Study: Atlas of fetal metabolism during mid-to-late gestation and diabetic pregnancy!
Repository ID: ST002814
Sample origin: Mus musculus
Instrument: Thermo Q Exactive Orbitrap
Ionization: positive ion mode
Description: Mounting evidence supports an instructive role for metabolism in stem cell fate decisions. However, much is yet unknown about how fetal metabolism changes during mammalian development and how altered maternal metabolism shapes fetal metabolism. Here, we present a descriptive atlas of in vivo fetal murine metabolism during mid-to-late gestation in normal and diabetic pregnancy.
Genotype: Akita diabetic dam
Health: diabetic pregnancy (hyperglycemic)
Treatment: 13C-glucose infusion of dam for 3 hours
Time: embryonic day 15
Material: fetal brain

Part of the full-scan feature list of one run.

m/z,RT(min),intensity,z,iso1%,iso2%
166.9658,23.55,4.5e3,-,-,-
196.9947,23.55,4.2e3,-,-,-
285.1797,23.55,4.1e3,-,-,-
371.0283,23.55,4.1e3,-,-,-
241.2159,23.55,3.9e3,-,-,-
169.0016,23.61,1.0e4,-,-,-
210.0280,23.61,1.0e4,-,-,-
270.3145,23.61,7.5e3,-,-,-
251.1270,23.61,3.6e3,-,-,-
209.0124,23.67,3.8e3,-,-,-
170.9971,23.67,3.7e3,-,-,-
212.0111,23.73,2.6e4,-,-,-
178.9859,23.79,3.9e4,-,-,-
194.9970,23.79,2.8e4,-,-,-
242.2835,23.79,2.3e4,1,19,-
180.9813,23.79,1.5e4,-,-,-
186.9521,23.79,9.3e3,-,-,-
212.0743,23.79,7.7e3,-,-,-
202.9631,23.79,5.5e3,-,-,-
500.8885,23.79,3.7e3,-,-,-
181.0141,23.79,3.5e3,-,-,-
371.3146,23.79,3.4e3,-,-,-
214.2523,23.85,1.8e4,-,-,-
207.0172,23.85,9.9e3,-,-,-
201.1481,23.85,3.7e3,-,-,-
193.0016,23.97,7.1e4,1,7,-
177.1482,23.97,3.9e3,-,-,-
212.1127,24.03,7.3e3,-,-,-
212.0241,24.15,4.9e3,-,-,-
361.2109,24.15,4.1e3,-,-,-
244.2625,24.21,4.6e3,-,-,-
239.2363,24.21,4.3e3,-,-,-
179.1063,24.21,4.0e3,-,-,-
183.9922,24.21,3.9e3,-,-,-
294.1325,24.21,3.7e3,-,-,-
143.0700,24.21,3.6e3,-,-,-
310.2002,24.21,3.4e3,-,-,-
212.0710,24.27,4.3e3,-,-,-
155.0699,24.27,3.1e3,-,-,-
164.1068,24.33,3.1e3,-,-,-
208.1621,24.39,3.3e3,-,-,-
364.3406,24.51,3.8e3,-,-,-
333.1883,24.57,3.9e3,-,-,-
171.1063,24.63,5.2e3,-,-,-
230.1301,24.63,5.0e3,-,-,-
171.1199,24.69,6.4e3,-,-,-
380.3356,24.69,4.1e3,-,-,-
204.0861,24.69,3.6e3,-,-,-
215.1384,24.69,3.5e3,-,-,-
180.1128,24.69,3.3e3,-,-,-
344.2260,24.69,3.3e3,-,-,-
139.0863,24.75,3.8e3,-,-,-
294.1324,24.75,3.7e3,-,-,-
152.0703,24.75,3.3e3,-,-,-
309.1799,24.81,3.9e3,-,-,-
254.1491,24.81,3.6e3,-,-,-
347.1952,24.81,3.5e3,-,-,-
306.2990,24.81,3.4e3,-,-,-
385.1459,24.81,3.3e3,-,-,-
240.1351,24.87,3.9e3,-,-,-
212.1638,24.87,3.6e3,-,-,-
257.2210,24.87,3.5e3,-,-,-
570.4561,24.87,3.0e3,-,-,-
212.0115,24.93,3.0e4,-,-,-
258.2783,24.93,6.6e3,-,-,-
170.0810,24.93,4.0e3,-,-,-
155.0811,24.93,3.2e3,-,-,-
212.1164,24.99,8.5e3,-,-,-
241.1789,24.99,4.3e3,-,-,-
208.1621,25.05,3.1e3,-,-,-
171.1061,25.11,4.7e3,-,-,-
193.1430,25.17,3.8e3,-,-,-
171.1200,25.23,7.3e3,-,-,-
239.1484,25.23,7.1e3,-,-,-
341.2169,25.23,4.5e3,-,-,-
191.1274,25.23,4.3e3,-,-,-
119.0856,25.23,3.8e3,-,-,-
115.0696,25.23,3.7e3,-,-,-
205.1431,25.23,3.6e3,-,-,-
390.9625,25.23,3.4e3,-,-,-
242.1383,25.23,3.3e3,-,-,-
171.1045,25.30,6.1e3,-,-,-
179.1062,25.30,4.5e3,-,-,-
327.0768,25.30,4.1e3,-,-,-
346.0304,25.30,4.1e3,-,-,-
330.2161,25.30,3.7e3,-,-,-
225.1839,25.30,3.5e3,-,-,-
327.1693,25.30,3.5e3,-,-,-
141.0655,25.30,3.5e3,-,-,-
139.0751,25.30,3.3e3,-,-,-
226.0973,25.30,3.2e3,-,-,-
212.1756,25.36,3.6e4,-,-,-
223.1684,25.36,4.3e3,-,-,-
230.2472,25.41,5.7e4,1,14,-
208.1076,25.47,3.7e3,-,-,-
212.0735,25.54,9.8e3,-,-,-
171.1196,25.54,7.5e3,-,-,-
212.1112,25.54,7.1e3,-,-,-
171.1051,25.54,6.5e3,-,-,-
196.1175,25.54,4.4e3,-,-,-
149.0595,25.59,3.6e3,-,-,-
120.0808,25.59,3.4e3,-,-,-
304.2988,25.65,1.2e4,-,-,-
190.1434,25.65,3.9e3,-,-,-
212.1038,25.71,2.1e4,-,-,-
370.1848,25.71,5.2e3,-,-,-
140.0703,25.71,4.2e3,-,-,-
138.0911,25.71,3.8e3,-,-,-
242.1745,25.71,3.7e3,-,-,-
212.0804,25.77,1.1e4,-,-,-
159.1489,25.77,8.1e3,-,-,-
171.1051,25.77,6.3e3,-,-,-
167.0813,25.77,4.2e3,-,-,-
170.0810,25.77,4.0e3,-,-,-
199.0964,25.77,3.9e3,-,-,-
212.0629,25.84,1.9e4,-,-,-
134.0807,25.84,4.2e3,-,-,-
89.0713,25.84,3.4e3,-,-,-
155.0698,25.84,3.3e3,-,-,-
202.2160,25.96,2.3e4,-,-,-
324.1431,25.96,4.6e3,-,-,-
488.9811,25.96,3.7e3,-,-,-
309.1798,26.01,4.2e3,-,-,-
385.1458,26.01,4.1e3,-,-,-
252.0484,26.01,4.0e3,-,-,-
194.1286,26.01,3.9e3,-,-,-
212.0117,26.07,3.4e4,-,-,-
490.9786,26.07,5.6e3,-,-,-
161.1169,26.07,4.1e3,-,-,-
228.2679,26.14,8.3e3,-,-,-
194.1536,26.14,7.8e3,-,-,-
171.1200,26.14,7.4e3,-,-,-
212.1337,26.14,7.1e3,-,-,-
230.1300,26.14,4.3e3,-,-,-
460.0333,26.14,4.0e3,-,-,-
241.2157,26.14,3.9e3,-,-,-
240.1351,26.14,3.8e3,-,-,-
115.0696,26.25,4.1e3,-,-,-
212.1776,26.31,3.6e4,-,-,-
157.1333,26.31,4.0e3,-,-,-
224.0909,26.37,4.7e3,-,-,-
331.1851,26.37,3.9e3,-,-,-
299.1591,26.37,3.6e3,-,-,-
382.0392,26.37,3.5e3,-,-,-
212.1045,26.43,2.4e4,-,-,-
241.1789,26.43,3.8e3,-,-,-
212.0122,26.49,3.5e4,-,-,-
212.1278,26.49,3.3e4,-,-,-
104.0824,26.49,4.2e3,-,-,-
242.1745,26.49,3.4e3,-,-,-
200.2367,26.55,7.9e3,-,-,-
174.1849,26.55,4.9e3,-,-,-
231.1583,26.55,4.1e3,-,-,-
104.0425,26.55,3.8e3,-,-,-
245.2102,26.60,4.7e3,-,-,-
538.0107,26.60,4.1e3,-,-,-
380.3356,26.60,4.0e3,-,-,-
164.1360,26.60,4.0e3,-,-,-
344.0334,26.60,3.8e3,-,-,-
366.2094,26.66,4.5e3,-,-,-
150.0758,26.66,3.9e3,-,-,-
158.1901,26.72,3.5e4,-,-,-
212.0589,26.72,2.9e4,-,-,-
214.2162,26.72,7.1e3,-,-,-
213.1952,26.72,5.6e3,-,-,-
327.0768,26.72,5.4e3,-,-,-
196.1175,26.72,3.8e3,-,-,-
187.2244,26.78,4.8e3,-,-,-
194.1287,26.78,4.1e3,-,-,-
159.0649,26.78,3.8e3,-,-,-
196.1329,26.90,3.9e3,-,-,-
186.2213,26.96,3.5e4,-,-,-
433.0405,26.96,4.1e3,-,-,-
260.1485,26.96,3.3e3,-,-,-
119.0855,27.01,4.2e3,-,-,-
143.0700,27.08,4.0e3,-,-,-
73.0654,27.19,3.9e3,-,-,-
212.1205,27.25,5.5e3,-,-,-
212.1299,27.31,2.6e4,-,-,-
199.0964,27.31,3.4e3,-,-,-
167.0814,27.31,3.4e3,-,-,-
212.0145,27.37,4.0e4,-,-,-
212.1383,27.37,1.3e4,-,-,-
171.1202,27.37,7.8e3,-,-,-
164.1360,27.37,4.4e3,-,-,-
184.0964,27.37,3.7e3,-,-,-
208.9343,27.55,3.5e3,-,-,-
212.0808,27.60,1.4e4,-,-,-
139.0863,27.60,3.8e3,-,-,-
294.1325,27.66,3.8e3,-,-,-
201.1482,27.72,3.6e3,-,-,-
212.0594,27.78,3.6e4,-,-,-
208.0968,27.78,4.1e3,-,-,-
241.2157,27.78,3.5e3,-,-,-
